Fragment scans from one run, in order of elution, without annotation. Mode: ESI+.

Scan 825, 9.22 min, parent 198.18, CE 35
m/z | I(rel)
----- | -----
66.974 | 9
72.064 | 21
80.911 | 33
82.100 | 19
82.953 | 44
86.028 | 5
93.009 | 5
94.976 | 8
96.986 | 53
107.040 | 3
108.984 | 28
114.082 | 5
121.142 | 34
124.033 | 18
128.164 | 36
137.052 | 7
137.922 | 3
138.931 | 32
142.171 | 21
155.956 | 51
156.960 | 100
162.058 | 12
162.966 | 25
167.810 | 7
174.783 | 10
180.138 | 69
189.061 | 15

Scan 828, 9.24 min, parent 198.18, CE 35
m/z | I(rel)
----- | -----
68.942 | 9
71.092 | 4
80.972 | 2
82.870 | 34
84.953 | 1
85.872 | 11
93.021 | 14
94.933 | 21
97.024 | 42
106.941 | 19
108.880 | 8
109.942 | 4
110.850 | 40
114.099 | 19
121.049 | 16
126.110 | 3
128.120 | 31
139.126 | 2
156.017 | 5
156.943 | 100
162.094 | 26
163.102 | 15
166.184 | 2
180.072 | 35
188.989 | 10
191.778 | 28

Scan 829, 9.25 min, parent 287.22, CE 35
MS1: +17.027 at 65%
m/z | I(rel)
----- | -----
125.071 | 3
158.842 | 3
175.120 | 5
185.166 | 9
207.033 | 3
212.841 | 17
215.064 | 8
223.135 | 8
224.804 | 27
227.239 | 54
229.203 | 11
246.120 | 13
258.849 | 38
263.106 | 29
269.127 | 100
274.794 | 32
277.821 | 60
278.879 | 78

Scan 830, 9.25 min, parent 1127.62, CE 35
m/z | I(rel)
----- | -----
883.132 | 100

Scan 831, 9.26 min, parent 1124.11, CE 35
m/z | I(rel)
----- | -----
908.161 | 32
971.996 | 42
992.199 | 44
1019.621 | 100
1087.105 | 18

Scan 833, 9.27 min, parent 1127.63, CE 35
m/z | I(rel)
----- | -----
439.477 | 62
541.395 | 100
579.523 | 77

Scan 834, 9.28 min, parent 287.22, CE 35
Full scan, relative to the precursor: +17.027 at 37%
m/z | I(rel)
----- | -----
93.011 | 19
126.859 | 7
142.986 | 11
163.037 | 3
174.969 | 51
183.890 | 4
185.123 | 8
187.074 | 12
190.801 | 6
199.047 | 18
203.095 | 18
209.046 | 6
223.208 | 7
225.150 | 11
227.214 | 14
234.185 | 38
240.233 | 23
241.165 | 41
242.999 | 6
245.920 | 49
259.151 | 31
266.757 | 14
268.287 | 25
269.229 | 89
272.343 | 18
275.244 | 48
277.952 | 31
278.763 | 100
282.010 | 7

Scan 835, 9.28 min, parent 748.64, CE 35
m/z | I(rel)
----- | -----
368.913 | 34
595.388 | 53
690.611 | 16
716.645 | 80
717.768 | 100

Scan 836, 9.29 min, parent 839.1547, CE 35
m/z | I(rel)
----- | -----
646.235 | 7
667.962 | 66
704.276 | 23
765.512 | 76
803.079 | 18
820.930 | 100

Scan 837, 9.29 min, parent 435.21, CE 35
m/z | I(rel)
----- | -----
136.967 | 3
192.063 | 4
210.071 | 7
226.994 | 25
251.205 | 4
263.296 | 8
273.099 | 2
278.022 | 3
280.142 | 2
381.174 | 4
388.297 | 90
393.658 | 2
394.671 | 3
400.286 | 100
406.440 | 3
407.891 | 3
412.957 | 12
417.241 | 38
418.347 | 41
426.063 | 4

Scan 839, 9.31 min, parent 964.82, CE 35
m/z | I(rel)
----- | -----
311.343 | 48
641.977 | 16
749.359 | 24
819.434 | 23
891.191 | 100
926.890 | 15
946.621 | 34

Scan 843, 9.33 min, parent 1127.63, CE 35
m/z | I(rel)
----- | -----
342.455 | 100
921.962 | 50
996.449 | 68

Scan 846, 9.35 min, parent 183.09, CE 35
m/z | I(rel)
----- | -----
110.116 | 2
128.870 | 11
141.931 | 99
146.984 | 46
164.997 | 100

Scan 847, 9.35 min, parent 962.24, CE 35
m/z | I(rel)
----- | -----
944.462 | 100

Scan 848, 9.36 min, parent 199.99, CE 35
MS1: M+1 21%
m/z | I(rel)
----- | -----
70.999 | 2
97.006 | 1
108.113 | 1
109.928 | 3
111.942 | 2
119.990 | 3
158.866 | 100
164.032 | 1
167.892 | 5
170.843 | 1
177.028 | 3
182.210 | 10
191.021 | 12
193.980 | 7

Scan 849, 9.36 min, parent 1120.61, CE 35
m/z | I(rel)
----- | -----
990.191 | 100

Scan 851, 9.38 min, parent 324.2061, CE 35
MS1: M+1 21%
m/z | I(rel)
----- | -----
212.186 | 3
268.108 | 100
315.249 | 3

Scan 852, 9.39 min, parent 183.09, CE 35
m/z | I(rel)
----- | -----
68.996 | 1
109.979 | 3
111.053 | 2
128.860 | 10
138.031 | 1
138.906 | 1
141.859 | 74
146.815 | 55
156.094 | 1
164.919 | 100
173.856 | 1
177.154 | 4

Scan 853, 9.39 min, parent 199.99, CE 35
m/z | I(rel)
----- | -----
84.058 | 4
95.039 | 2
97.091 | 1
110.035 | 3
124.895 | 1
155.871 | 2
158.938 | 100
168.040 | 2
170.923 | 1
175.142 | 2
184.230 | 3
191.154 | 17

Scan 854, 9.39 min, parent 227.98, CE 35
m/z | I(rel)
----- | -----
155.942 | 2
169.120 | 2
186.914 | 100
210.172 | 2
211.173 | 4
219.166 | 4

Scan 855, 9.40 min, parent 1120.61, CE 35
m/z | I(rel)
----- | -----
631.599 | 100
870.204 | 75
975.788 | 35
1004.585 | 26

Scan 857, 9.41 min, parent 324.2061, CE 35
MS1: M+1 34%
m/z | I(rel)
----- | -----
212.029 | 3
268.172 | 100

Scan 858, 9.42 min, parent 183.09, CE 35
m/z | I(rel)
----- | -----
109.905 | 4
128.944 | 12
141.871 | 65
145.002 | 1
164.942 | 100
177.197 | 4

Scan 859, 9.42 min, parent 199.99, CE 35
m/z | I(rel)
----- | -----
82.981 | 1
100.852 | 1
109.853 | 2
110.851 | 1
144.157 | 1
156.153 | 1
158.879 | 100
177.096 | 2
182.009 | 10
185.061 | 1
191.031 | 14
194.105 | 7

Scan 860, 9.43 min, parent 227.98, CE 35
m/z | I(rel)
----- | -----
186.904 | 100
209.117 | 4
209.992 | 8
211.127 | 3
219.091 | 8
222.034 | 5

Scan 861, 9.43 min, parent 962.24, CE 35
m/z | I(rel)
----- | -----
872.390 | 100
925.440 | 19

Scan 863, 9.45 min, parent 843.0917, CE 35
m/z | I(rel)
----- | -----
533.243 | 52
590.929 | 24
648.708 | 37
672.367 | 36
713.464 | 100
762.630 | 31

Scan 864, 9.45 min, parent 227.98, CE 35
m/z | I(rel)
----- | -----
168.957 | 3
171.140 | 1
180.001 | 2
186.916 | 100
208.977 | 1
210.022 | 12
211.140 | 2
219.000 | 3

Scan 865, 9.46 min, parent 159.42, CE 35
m/z | I(rel)
----- | -----
82.983 | 5
97.933 | 16
109.945 | 17
115.948 | 43
117.878 | 7
119.118 | 9
134.054 | 6
140.911 | 43
151.164 | 1
153.134 | 100

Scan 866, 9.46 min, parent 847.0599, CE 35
m/z | I(rel)
----- | -----
289.195 | 91
435.578 | 100
734.940 | 71

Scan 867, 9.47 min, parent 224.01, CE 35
m/z | I(rel)
----- | -----
129.154 | 15
129.892 | 7
178.218 | 3
181.165 | 12
182.812 | 100
192.947 | 19
197.859 | 17
203.970 | 5
205.882 | 12
207.051 | 69
209.091 | 10
212.197 | 7

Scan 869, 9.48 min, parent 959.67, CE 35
m/z | I(rel)
----- | -----
517.436 | 12
822.800 | 34
870.813 | 73
880.642 | 28
910.606 | 42
921.143 | 100

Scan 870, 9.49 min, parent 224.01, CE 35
m/z | I(rel)
----- | -----
116.036 | 6
129.068 | 19
130.080 | 10
147.144 | 2
180.045 | 12
182.889 | 100
193.226 | 6
205.050 | 6
205.957 | 6
206.933 | 40
214.778 | 66

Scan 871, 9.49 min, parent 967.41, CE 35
m/z | I(rel)
----- | -----
507.299 | 23
738.848 | 19
954.923 | 100

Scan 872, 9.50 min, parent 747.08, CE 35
m/z | I(rel)
----- | -----
362.388 | 17
376.122 | 30
455.323 | 23
479.116 | 43
691.366 | 100
692.505 | 11
706.568 | 64
721.685 | 12
727.838 | 29
728.891 | 86
744.397 | 18

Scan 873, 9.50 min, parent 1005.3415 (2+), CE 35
m/z | I(rel)
----- | -----
486.721 | 7
515.415 | 8
533.258 | 6
713.396 | 3
728.522 | 4
839.026 | 3
875.266 | 4
915.379 | 18
990.380 | 3
1037.280 | 6
1606.976 | 4
1789.583 | 50
1801.110 | 7
1828.231 | 9
1830.082 | 6
1867.121 | 51
1894.445 | 9
1899.444 | 3
1901.733 | 5
1905.350 | 34
1927.005 | 16
1930.314 | 8
1931.789 | 8
1941.447 | 23
1945.999 | 3
1948.893 | 100
1957.776 | 14
1968.851 | 4
1971.965 | 51
1975.848 | 24
1977.698 | 10
1978.310 | 3
1979.267 | 10
1980.136 | 33
1982.016 | 50
1985.295 | 5

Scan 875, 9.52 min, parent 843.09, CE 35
m/z | I(rel)
----- | -----
325.128 | 64
357.086 | 16
486.805 | 81
498.237 | 20
519.232 | 7
551.583 | 26
560.264 | 58
591.368 | 73
600.149 | 49
630.146 | 6
648.954 | 42
672.403 | 4
677.355 | 6
681.318 | 75
681.995 | 13
695.697 | 16
713.091 | 64
744.214 | 100
753.163 | 67
762.149 | 34
775.604 | 21
793.371 | 71
816.630 | 38
821.529 | 11
825.095 | 51

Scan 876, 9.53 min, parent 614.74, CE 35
m/z | I(rel)
----- | -----
205.997 | 59
328.118 | 13
440.276 | 95
497.885 | 35
503.932 | 57
535.060 | 11
566.543 | 80
569.241 | 20
578.214 | 73
579.227 | 19
595.304 | 21
597.274 | 56
605.779 | 100

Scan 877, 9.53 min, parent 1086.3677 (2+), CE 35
m/z | I(rel)
----- | -----
753.069 | 9
825.396 | 7
843.113 | 7
975.286 | 3
1005.511 | 5
1037.651 | 4
1523.636 | 7
1616.077 | 8
1685.162 | 4
1773.427 | 7
1840.772 | 6
1870.895 | 6
1889.147 | 5
1897.557 | 7
1901.388 | 49
1908.288 | 12
1914.100 | 4
1919.881 | 46
1922.231 | 6
1939.839 | 100
1942.375 | 12
1946.708 | 21
1947.897 | 5
1951.714 | 19
1956.153 | 4
1958.117 | 37
1964.341 | 4
1966.965 | 17
1968.100 | 31
1969.058 | 3
1969.684 | 6
1975.116 | 32
1980.337 | 5
1983.706 | 77
1988.869 | 4
1990.188 | 3

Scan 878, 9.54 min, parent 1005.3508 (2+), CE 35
m/z | I(rel)
----- | -----
438.219 | 4
551.509 | 12
591.782 | 5
599.972 | 4
681.489 | 6
695.418 | 6
713.764 | 4
762.470 | 7
834.218 | 8
843.350 | 16
875.505 | 5
915.267 | 8
924.292 | 15
924.996 | 4
987.837 | 7
1037.485 | 4
1199.533 | 5
1705.041 | 5
1791.715 | 12
1827.937 | 4
1905.192 | 5
1911.576 | 5
1925.808 | 4
1933.918 | 75
1949.554 | 33
1952.112 | 6
1959.630 | 18
1972.667 | 12
1981.408 | 7
1985.031 | 100
1989.488 | 5
1990.176 | 6
1991.261 | 10
1992.730 | 10
1993.542 | 4
1998.974 | 5

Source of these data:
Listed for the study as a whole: food metagenome, blank sample
Acquired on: LTQ-FT (Thermo Fisher Scientific)
Run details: organism: food metagenome; food: Pork sausage Vienna
Data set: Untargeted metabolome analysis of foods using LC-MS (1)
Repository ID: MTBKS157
